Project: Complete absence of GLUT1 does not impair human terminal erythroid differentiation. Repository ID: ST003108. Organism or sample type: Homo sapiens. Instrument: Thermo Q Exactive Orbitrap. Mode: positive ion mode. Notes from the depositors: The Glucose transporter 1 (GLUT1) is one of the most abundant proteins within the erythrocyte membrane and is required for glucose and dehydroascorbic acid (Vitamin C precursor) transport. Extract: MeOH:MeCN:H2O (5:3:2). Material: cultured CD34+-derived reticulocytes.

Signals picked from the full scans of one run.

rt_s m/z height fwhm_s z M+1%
48 125.023 1.8e4 55 - -
49 470.143 1.4e5 5 1 17
49 328.075 1.0e5 5 - -
49 168.013 6.8e4 8 - -
49 330.059 5.3e4 3 - -
49 344.049 3.3e4 6 - -
49 151.937 3.2e4 25 - -
49 352.117 3.0e4 4 - -
49 129.935 2.6e4 20 - -
49 275.567 2.2e4 3 - -
49 358.047 1.9e4 3 - -
49 97.077 1.8e4 31 - -
49 227.200 1.7e4 52 - -
49 93.602 1.6e4 25 - -
49 206.891 1.5e4 3 - -
49 306.093 1.6e5 6 - -
49 281.051 2.7e4 61 - -
49 111.056 2.6e4 58 - -
49 87.056 2.6e4 34 - -
49 154.982 2.1e4 7 - -
49 342.073 2.0e4 4 - -
49 582.157 1.9e4 3 - -
49 149.961 1.3e4 6 - -
50 131.034 3.2e4 6 - -
50 99.014 2.7e4 8 - -
50 85.089 2.5e4 24 - -
50 177.958 2.2e4 20 - -
50 366.097 1.6e4 4 - -
50 202.180 1.8e5 6 1 11
50 193.930 1.7e5 31 - -
50 223.063 1.7e5 65 - -
50 274.092 1.4e5 5 1 13
50 320.091 9.5e4 5 - -
50 275.106 7.9e4 63 - -
50 263.088 5.5e4 6 - -
50 144.997 4.8e4 9 - -
50 133.930 4.0e4 19 - -
50 242.982 3.4e4 16 - -
50 136.931 3.3e4 27 - -
50 158.092 3.2e4 5 - -
50 396.143 2.2e4 5 - -
50 410.122 2.2e4 4 - -
50 238.001 2.0e4 9 - -
50 234.933 1.9e4 9 - -
50 389.111 1.9e4 54 - -
50 373.046 1.6e4 13 - -
50 191.048 1.6e4 3 - -
50 113.096 1.5e4 53 - -
50 121.101 1.5e4 54 - -
51 175.024 1.7e5 9 - -
51 391.284 1.5e5 77 - -
51 230.990 1.3e5 7 - -
51 287.980 4.5e4 11 - -
51 388.109 4.2e4 4 2 35
51 211.940 3.0e4 32 - -
51 219.966 2.7e4 12 - -
51 141.085 2.4e4 25 - -
51 148.932 2.2e4 18 - -
51 158.045 2.1e4 7 - -
51 329.038 2.0e4 5 - -
51 129.018 2.0e5 9 - -
51 193.034 1.3e5 9 - -
51 187.000 8.9e4 55 - -
51 111.008 8.6e4 9 - -
51 179.093 6.4e4 26 - -
51 84.056 6.2e4 26 - -
51 118.050 2.4e4 27 - -
51 281.922 1.8e4 11 - -
51 197.103 1.8e4 23 - -
51 139.003 1.2e5 9 - -
51 147.029 1.1e5 8 - -
51 291.082 7.3e4 7 - -
51 313.064 6.5e4 7 - -
51 157.013 6.1e4 8 - -
51 273.091 5.1e4 63 - -
51 446.084 4.4e4 6 - -
51 345.094 3.6e4 7 - -
51 282.930 2.9e4 9 - -
51 68.998 2.1e4 6 - -
51 344.930 1.8e4 6 - -
51 143.950 1.5e4 9 - -
51 187.940 1.5e4 8 - -
52 291.951 3.6e4 13 - -
52 153.998 8.8e4 10 - -
52 269.160 1.5e4 4 - -
53 140.068 4.6e4 55 - -
53 349.117 4.6e4 8 - -
53 167.143 2.5e4 61 - -
53 73.029 2.5e4 10 - -
53 208.154 2.2e4 5 - -
53 113.116 2.1e4 11 - -
53 215.911 2.0e4 35 - -
53 237.221 1.9e4 50 - -
53 97.102 1.5e4 50 - -
53 298.081 1.5e4 48 - -
53 259.021 1.5e4 33 - -
53 115.958 1.3e4 4 - -
53 116.962 1.3e4 4 - -
53 156.042 1.2e4 6 - -
53 108.081 1.2e4 5 - -
53 130.982 5.4e4 10 - -
53 288.119 3.3e4 7 - -
53 210.933 2.4e4 35 - -
54 99.014 3.9e4 5 - -
54 139.050 1.3e4 14 - -
54 125.060 1.3e4 4 - -
54 165.055 2.4e5 7 1 9
54 123.044 1.3e5 7 - -
54 147.044 5.8e4 7 - -
54 204.063 4.2e4 8 - -
54 224.062 2.5e4 57 - -
54 401.060 2.3e4 17 - -
54 112.972 1.9e4 9 - -
54 255.097 1.5e4 2 - -
54 96.056 1.4e4 32 - -
54 199.169 1.3e4 49 - -
54 229.180 1.1e4 4 - -
55 119.049 2.9e4 7 - -
55 268.104 2.2e4 6 - -
55 93.070 1.6e4 55 - -
55 436.342 1.6e4 50 - -
55 185.153 1.5e4 51 - -
56 213.123 3.7e4 7 - -
56 154.942 2.1e4 24 - -
56 238.927 2.1e4 35 - -
56 205.086 1.7e4 56 - -
56 299.061 1.5e4 47 - -
56 90.948 1.1e4 7 - -
56 99.014 4.4e4 2 - -
56 145.104 1.9e4 55 - -
56 388.022 1.6e4 10 - -
56 197.060 1.1e4 48 - -
57 336.104 2.9e4 4 - -
57 388.115 2.8e4 6 - -
57 257.247 1.7e4 18 - -
57 78.999 1.4e4 8 - -
57 582.157 1.4e4 7 - -
57 360.032 1.2e5 14 1 13
57 140.995 6.2e4 55 - -
57 212.055 4.3e4 10 - -
57 149.132 3.4e4 61 - -
57 375.996 3.1e4 10 - -
57 159.138 2.8e4 53 - -
57 158.081 2.3e4 19 - -
57 90.009 2.1e4 20 - -
57 287.059 1.9e4 9 - -
57 345.893 1.3e4 5 - -
57 464.018 1.1e4 3 - -
58 73.066 1.4e5 57 - -
58 276.071 1.2e5 10 - -
58 258.060 7.4e4 9 - -
58 101.024 1.8e4 9 - -
58 109.076 1.5e4 51 - -
58 91.058 1.3e4 5 - -
58 67.055 1.1e4 8 - -
59 100.040 1.5e5 25 - -
59 99.056 1.3e5 41 - -
59 75.056 5.5e4 51 - -
59 324.081 5.0e4 10 - -
59 88.084 4.9e4 57 - -
59 117.066 3.2e4 28 - -
59 240.050 2.3e4 12 - -
59 197.507 2.1e4 10 - -
59 189.521 1.8e4 6 - -
59 666.131 1.6e4 7 - -
59 166.050 1.3e4 8 - -
59 137.082 1.3e4 28 - -
59 87.506 1.2e4 5 - -
59 742.195 1.0e4 8 - -
59 286.055 1.3e5 10 - -
59 194.045 5.5e4 9 - -
59 411.972 2.3e4 11 - -
59 665.127 2.1e4 6 - -
59 209.015 1.8e4 9 - -
59 333.569 1.7e4 8 - -
59 87.100 1.6e4 6 - -
59 107.086 1.4e4 52 - -
59 473.972 1.3e4 7 - -
59 147.113 1.3e4 5 - -
59 131.107 1.2e4 6 - -
59 88.969 1.2e4 6 - -
59 71.086 1.1e4 48 - -
59 374.988 9.7e3 4 - -
59 122.060 9.6e3 4 - -
59 277.074 1.4e4 5 - -
59 263.136 1.2e4 9 - -
60 237.086 1.9e4 6 - -
60 184.144 9.9e3 4 - -
60 188.115 9.5e4 4 2 18
60 294.154 3.9e4 7 - -
60 260.196 3.1e4 4 - -
60 375.223 2.6e4 4 - -
60 165.113 1.8e4 3 - -
60 103.039 1.0e4 5 - -
61 99.014 5.3e4 5 - -
61 276.144 2.4e4 8 - -
61 703.212 1.0e4 7 - -
62 185.042 1.7e4 8 - -
62 138.066 1.2e4 23 - -
63 351.040 1.1e5 6 1 11
